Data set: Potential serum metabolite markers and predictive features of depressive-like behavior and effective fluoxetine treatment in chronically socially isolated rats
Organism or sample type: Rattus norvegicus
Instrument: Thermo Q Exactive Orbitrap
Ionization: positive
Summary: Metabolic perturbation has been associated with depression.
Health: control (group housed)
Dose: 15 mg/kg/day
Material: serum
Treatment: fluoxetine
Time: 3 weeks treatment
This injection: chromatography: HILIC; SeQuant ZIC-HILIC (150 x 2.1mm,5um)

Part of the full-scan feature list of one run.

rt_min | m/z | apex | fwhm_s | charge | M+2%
27.03 | 106.0524 | 5.8e4 | 124 | - | -
27.08 | 123.0550 | 3.8e5 | 23 | - | -
27.08 | 141.1132 | 1.9e5 | 73 | - | -
27.08 | 238.0800 | 1.9e4 | 37 | - | -
27.19 | 118.0860 | 1.1e6 | 40 | - | -
27.19 | 96.0571 | 3.3e4 | 43 | - | -
27.19 | 80.0367 | 2.8e4 | 221 | - | -
27.19 | 121.0718 | 2.5e4 | 97 | - | -
27.19 | 344.2269 | 1.9e4 | 93 | - | -
27.25 | 144.9819 | 9.4e5 | 187 | - | -
27.25 | 105.0421 | 6.8e5 | 77 | - | -
27.25 | 84.0572 | 5.7e5 | 27 | - | -
27.25 | 108.0680 | 3.7e5 | 175 | - | -
27.25 | 67.0417 | 2.2e5 | 40 | - | -
27.25 | 66.0339 | 1.3e5 | 64 | - | -
27.25 | 223.9879 | 7.5e4 | 127 | - | -
27.25 | 76.0393 | 5.2e4 | 50 | - | -
27.25 | 226.0115 | 4.1e4 | 117 | - | -
27.25 | 232.9882 | 2.8e4 | 148 | - | -
27.25 | 136.9998 | 2.2e4 | 104 | - | -
27.25 | 113.9632 | 2.0e4 | 30 | - | -
27.25 | 354.9307 | 2.0e4 | 107 | - | -
27.25 | 221.1853 | 2.0e4 | 70 | - | -
27.30 | 81.0422 | 5.6e4 | 80 | - | -
27.30 | 133.0631 | 3.3e4 | 53 | - | -
27.30 | 95.0561 | 2.4e4 | 226 | - | -
27.30 | 80.0325 | 1.9e4 | 93 | - | -
27.30 | 138.0659 | 1.9e4 | 305 | - | -
27.30 | 115.0752 | 1.9e4 | 113 | - | -
27.36 | 88.0391 | 4.3e5 | 13 | - | -
27.36 | 83.0800 | 5.2e4 | 30 | - | -
27.36 | 114.0548 | 5.1e4 | 54 | - | -
27.36 | 165.9251 | 3.2e4 | 136 | - | -
27.36 | 192.9441 | 3.2e4 | 40 | - | -
27.42 | 420.3307 | 1.9e4 | 126 | - | -
27.53 | 102.0798 | 2.2e4 | 60 | - | -
27.58 | 101.0725 | 3.0e4 | 27 | - | -
27.64 | 148.9931 | 5.5e4 | 210 | - | -
27.69 | 118.0860 | 1.1e6 | 13 | - | -
27.69 | 123.0550 | 4.2e5 | 47 | - | -
27.69 | 125.0150 | 1.8e5 | 13 | - | -
27.69 | 95.0571 | 2.4e4 | 30 | - | -
27.81 | 74.0963 | 8.7e5 | 33 | - | -
27.81 | 82.0480 | 3.6e5 | 37 | - | -
27.81 | 72.0807 | 2.2e5 | 144 | - | -
27.81 | 139.9875 | 1.1e5 | 87 | - | -
27.81 | 222.1135 | 5.8e4 | 140 | - | -
27.81 | 67.0291 | 4.3e4 | 47 | - | -
27.81 | 191.9617 | 3.1e4 | 118 | - | -
27.81 | 277.2000 | 2.4e4 | 315 | - | -
27.81 | 92.1100 | 2.4e4 | 103 | - | -
27.81 | 223.1062 | 1.9e4 | 271 | - | -
27.81 | 298.3461 | 1.9e4 | 30 | - | -
27.92 | 61.0478 | 2.6e4 | 54 | - | -
27.97 | 172.9559 | 7.1e4 | 104 | - | -
27.97 | 141.9831 | 5.2e4 | 44 | - | -
27.97 | 83.0418 | 2.3e4 | 80 | - | -
27.97 | 230.2473 | 2.0e4 | 97 | - | -
27.97 | 140.0105 | 1.8e4 | 190 | - | -
28.03 | 137.9872 | 2.5e4 | 77 | - | -
28.08 | 96.0572 | 2.5e4 | 64 | - | -
28.14 | 116.0704 | 6.1e5 | 30 | - | -
28.14 | 130.0860 | 3.7e5 | 67 | - | -
28.14 | 83.0519 | 8.6e4 | 37 | - | -
28.20 | 110.0198 | 2.9e5 | 91 | - | -
28.20 | 67.0417 | 2.1e5 | 54 | - | -
28.20 | 114.0911 | 1.6e5 | 94 | - | -
28.20 | 131.5333 | 4.2e4 | 27 | - | -
28.20 | 133.0632 | 2.8e4 | 57 | - | -
28.20 | 110.5215 | 2.8e4 | 30 | - | -
28.20 | 109.0222 | 2.3e4 | 44 | - | -
28.20 | 89.5065 | 2.3e4 | 54 | - | -
28.25 | 68.0495 | 2.1e4 | 279 | - | -
28.36 | 786.5971 | 3.4e4 | 81 | - | -
28.36 | 283.2623 | 2.2e4 | 145 | - | -
28.42 | 83.0800 | 7.4e4 | 30 | - | -
28.42 | 83.0465 | 4.4e4 | 71 | - | -
28.42 | 174.9531 | 2.3e4 | 91 | - | -
28.48 | 116.0704 | 6.6e5 | 20 | - | -
28.48 | 84.0806 | 6.4e5 | 40 | - | -
28.48 | 123.0550 | 2.9e5 | 78 | - | -
28.48 | 83.0477 | 4.9e4 | 71 | - | -
28.48 | 83.0743 | 3.5e4 | 17 | - | -
28.48 | 215.9793 | 3.1e4 | 94 | - | -
28.48 | 810.5963 | 2.7e4 | 40 | - | -
28.48 | 230.9145 | 2.6e4 | 81 | - | -
28.48 | 121.0394 | 2.5e4 | 27 | - | -
28.48 | 782.5655 | 2.5e4 | 108 | - | -
28.48 | 109.5213 | 2.2e4 | 74 | - | -
28.48 | 83.1100 | 1.9e4 | 54 | - | -
28.53 | 60.0446 | 1.2e6 | 37 | - | -
28.53 | 84.0572 | 8.7e5 | 90 | 1 | -
28.53 | 102.0660 | 3.9e5 | 142 | - | -
28.53 | 101.0708 | 1.5e5 | 91 | - | -
28.53 | 92.0367 | 3.0e4 | 85 | - | -
28.53 | 130.0609 | 2.8e4 | 181 | - | -
28.53 | 241.0011 | 2.1e4 | 54 | - | -
28.59 | 88.0391 | 5.7e5 | 27 | - | -
28.59 | 111.0200 | 3.0e4 | 34 | - | -
28.59 | 130.5331 | 2.8e4 | 20 | - | -
28.59 | 240.1055 | 2.7e4 | 34 | - | -
28.59 | 96.0572 | 2.6e4 | 120 | - | -
28.59 | 91.0582 | 2.5e4 | 114 | - | -
28.59 | 110.5216 | 2.5e4 | 61 | - | -
28.64 | 213.9825 | 9.0e4 | 128 | - | -
28.64 | 105.0445 | 2.2e4 | 121 | - | -
28.70 | 74.0963 | 4.4e5 | 20 | - | -
28.76 | 199.9749 | 2.4e4 | 101 | - | -
28.81 | 83.0523 | 1.4e5 | 30 | - | -
28.81 | 83.0546 | 1.1e5 | 30 | - | -
28.81 | 83.0803 | 8.0e4 | 30 | - | -
28.81 | 229.1988 | 3.1e4 | 27 | - | -
28.81 | 85.0395 | 2.9e4 | 61 | - | -
28.87 | 82.0526 | 5.2e4 | 292 | - | -
28.87 | 83.0762 | 4.1e4 | 74 | - | -
28.92 | 83.0576 | 8.1e5 | 57 | - | -
28.92 | 116.0704 | 7.1e5 | 127 | - | -
28.92 | 74.0963 | 6.0e5 | 57 | - | -
28.92 | 123.0852 | 5.9e5 | 54 | 1 | -
28.92 | 342.3358 | 5.7e5 | 105 | 1 | 3
28.92 | 130.0860 | 4.5e5 | 50 | - | -
28.92 | 366.3357 | 3.5e5 | 108 | - | -
28.92 | 370.3669 | 3.4e5 | 51 | 1 | -
28.92 | 105.1101 | 2.5e5 | 34 | - | -
28.92 | 390.3356 | 2.3e5 | 105 | 1 | -
28.92 | 67.0417 | 2.2e5 | 41 | 1 | -
28.92 | 368.3515 | 1.2e5 | 91 | 1 | -
28.92 | 85.0670 | 1.1e5 | 142 | - | -
28.92 | 118.1224 | 1.1e5 | 91 | - | -
28.92 | 758.5665 | 4.7e4 | 94 | - | -
28.92 | 61.0479 | 4.4e4 | 85 | - | -
28.92 | 129.1383 | 3.7e4 | 61 | - | -
28.92 | 90.9766 | 3.0e4 | 64 | - | -
28.92 | 382.3305 | 2.6e4 | 121 | - | -
28.92 | 340.3200 | 2.3e4 | 88 | - | -
28.92 | 140.0104 | 2.2e4 | 17 | - | -
28.92 | 89.0790 | 1.9e4 | 27 | - | -
28.92 | 282.2782 | 1.8e4 | 111 | - | -
28.92 | 72.0444 | 1.8e4 | 171 | - | -
28.98 | 62.0431 | 3.1e4 | 128 | - | -
29.04 | 184.9326 | 1.9e4 | 24 | - | -
29.04 | 392.3517 | 1.8e4 | 44 | - | -
29.09 | 83.0684 | 1.4e5 | 71 | - | -
29.09 | 127.0387 | 5.0e4 | 88 | - | -
29.09 | 100.0790 | 3.2e4 | 41 | - | -
29.09 | 62.0368 | 2.5e4 | 81 | - | -
29.09 | 133.0631 | 2.4e4 | 31 | - | -
29.15 | 60.0446 | 1.3e6 | 20 | - | -
29.15 | 385.3488 | 1.9e4 | 77 | - | -
29.21 | 67.0417 | 1.9e5 | 34 | - | -
29.21 | 83.0690 | 9.7e4 | 44 | - | -
29.21 | 83.0403 | 6.1e4 | 44 | - | -
29.26 | 118.0860 | 1.0e6 | 20 | - | -
29.26 | 83.0629 | 8.1e5 | 41 | - | -
29.26 | 86.0961 | 7.0e5 | 37 | 1 | -
29.26 | 145.0492 | 1.1e5 | 75 | - | -
29.26 | 367.3391 | 8.4e4 | 54 | - | -
29.26 | 124.0887 | 4.2e4 | 34 | - | -
29.26 | 130.0496 | 2.2e4 | 142 | - | -
29.32 | 72.0807 | 1.6e5 | 41 | - | -
29.32 | 83.0804 | 7.1e4 | 37 | - | -
29.32 | 240.1054 | 1.9e4 | 24 | - | -
29.38 | 60.0446 | 1.2e6 | 34 | - | -
29.38 | 103.0693 | 2.1e4 | 37 | - | -
29.55 | 84.0574 | 5.8e5 | 24 | - | -
29.60 | 118.0861 | 8.7e5 | 28 | - | -
29.60 | 83.0629 | 5.4e5 | 48 | - | -
29.72 | 184.9327 | 2.8e4 | 27 | - | -
29.77 | 98.0599 | 1.2e5 | 65 | - | -
29.89 | 104.1068 | 1.4e6 | 28 | - | -
29.95 | 83.0687 | 8.0e4 | 35 | - | -
29.95 | 83.0805 | 4.4e4 | 35 | - | -
30.01 | 108.0680 | 3.1e5 | 10 | - | -
30.06 | 72.0807 | 1.4e5 | 14 | - | -
30.18 | 130.0860 | 4.1e5 | 24 | - | -
30.24 | 61.0398 | 1.0e6 | 17 | - | -
30.24 | 118.0860 | 8.5e5 | 74 | - | -
30.24 | 60.0446 | 4.4e5 | 17 | - | -
30.24 | 108.0680 | 3.7e5 | 38 | - | -
30.24 | 74.0963 | 3.5e5 | 42 | - | -
30.24 | 371.3705 | 5.9e4 | 32 | 1 | -
30.24 | 391.3389 | 5.0e4 | 53 | - | -
30.24 | 414.3352 | 2.3e4 | 38 | - | -
30.30 | 83.0628 | 2.8e5 | 28 | - | -
30.30 | 133.0631 | 2.0e4 | 32 | - | -
30.59 | 82.0480 | 2.7e5 | 49 | - | -
30.59 | 83.0551 | 7.6e4 | 14 | - | -
30.59 | 83.0803 | 4.2e4 | 18 | - | -
30.65 | 124.0886 | 2.3e4 | 42 | - | -
30.71 | 83.0688 | 8.0e4 | 25 | - | -
30.71 | 83.0812 | 2.8e4 | 14 | - | -
30.71 | 96.0572 | 2.4e4 | 71 | - | -
30.77 | 104.1068 | 1.1e6 | 25 | - | -
30.83 | 83.0683 | 6.2e4 | 49 | - | -
30.94 | 84.0572 | 4.7e5 | 32 | - | -
30.94 | 108.0680 | 3.5e5 | 25 | - | -
31.00 | 130.0860 | 3.8e5 | 39 | - | -
31.18 | 104.1068 | 1.6e6 | 28 | - | -
31.24 | 74.0963 | 3.6e5 | 121 | - | -
31.24 | 108.0680 | 3.6e5 | 35 | - | -
31.24 | 82.0480 | 2.6e5 | 67 | - | -
31.24 | 124.0886 | 2.4e4 | 28 | - | -
31.30 | 61.0398 | 9.8e5 | 28 | - | -
31.30 | 72.0807 | 1.5e5 | 88 | - | -
31.30 | 83.0396 | 4.0e4 | 35 | - | -
31.30 | 133.0632 | 1.9e4 | 67 | - | -
31.48 | 83.0728 | 2.4e4 | 28 | - | -
31.53 | 81.0470 | 3.3e4 | 32 | - | -
31.71 | 60.0446 | 4.0e5 | 32 | - | -
31.71 | 98.0599 | 2.3e5 | 116 | - | -
31.77 | 104.1068 | 1.1e6 | 18 | - | -
31.77 | 84.0572 | 4.9e5 | 21 | - | -
31.77 | 108.0680 | 3.7e5 | 46 | - | -
31.77 | 67.0417 | 1.4e5 | 53 | - | -
31.77 | 83.0648 | 9.7e4 | 29 | - | -
31.77 | 83.0516 | 8.0e4 | 21 | - | -
31.77 | 83.0678 | 7.8e4 | 18 | - | -
31.77 | 83.0805 | 4.3e4 | 53 | - | -
31.77 | 130.0609 | 2.8e4 | 64 | - | -
31.89 | 64.0161 | 1.2e5 | 25 | - | -
31.95 | 95.0590 | 3.4e4 | 21 | - | -
32.01 | 83.0682 | 6.4e4 | 14 | - | -
32.07 | 60.0446 | 4.7e5 | 134 | - | -
32.13 | 84.0572 | 4.0e5 | 39 | - | -
32.13 | 82.0480 | 2.3e5 | 46 | - | -
32.13 | 67.0417 | 1.2e5 | 21 | - | -
32.13 | 130.0608 | 2.1e4 | 18 | - | -
32.19 | 61.0399 | 7.4e5 | 21 | - | -
32.36 | 114.1275 | 2.0e4 | 14 | - | -
32.36 | 382.3305 | 1.9e4 | 21 | - | -
32.42 | 342.3357 | 4.5e5 | 25 | 1 | 3
32.42 | 368.3514 | 1.0e5 | 21 | - | -
32.42 | 371.3702 | 7.1e4 | 21 | - | -
32.42 | 118.1224 | 7.0e4 | 28 | - | -
32.42 | 367.3390 | 6.6e4 | 25 | - | -
32.42 | 391.3392 | 4.7e4 | 14 | - | -
32.42 | 129.1383 | 2.2e4 | 28 | - | -
32.42 | 133.0632 | 2.0e4 | 28 | - | -
32.48 | 104.1068 | 1.5e6 | 28 | - | -
32.48 | 118.0860 | 7.3e5 | 57 | - | -
32.48 | 60.0446 | 4.4e5 | 46 | - | -
32.48 | 108.0680 | 3.3e5 | 25 | - | -
32.48 | 82.0480 | 2.8e5 | 32 | - | -
32.48 | 98.0598 | 2.3e5 | 60 | - | -
32.54 | 83.0806 | 3.5e4 | 32 | - | -
32.60 | 60.0446 | 4.2e5 | 11 | - | -
32.72 | 79.0292 | 1.7e5 | 25 | - | -
32.78 | 104.1068 | 7.3e5 | 18 | - | -
32.83 | 84.0573 | 3.4e5 | 11 | - | -
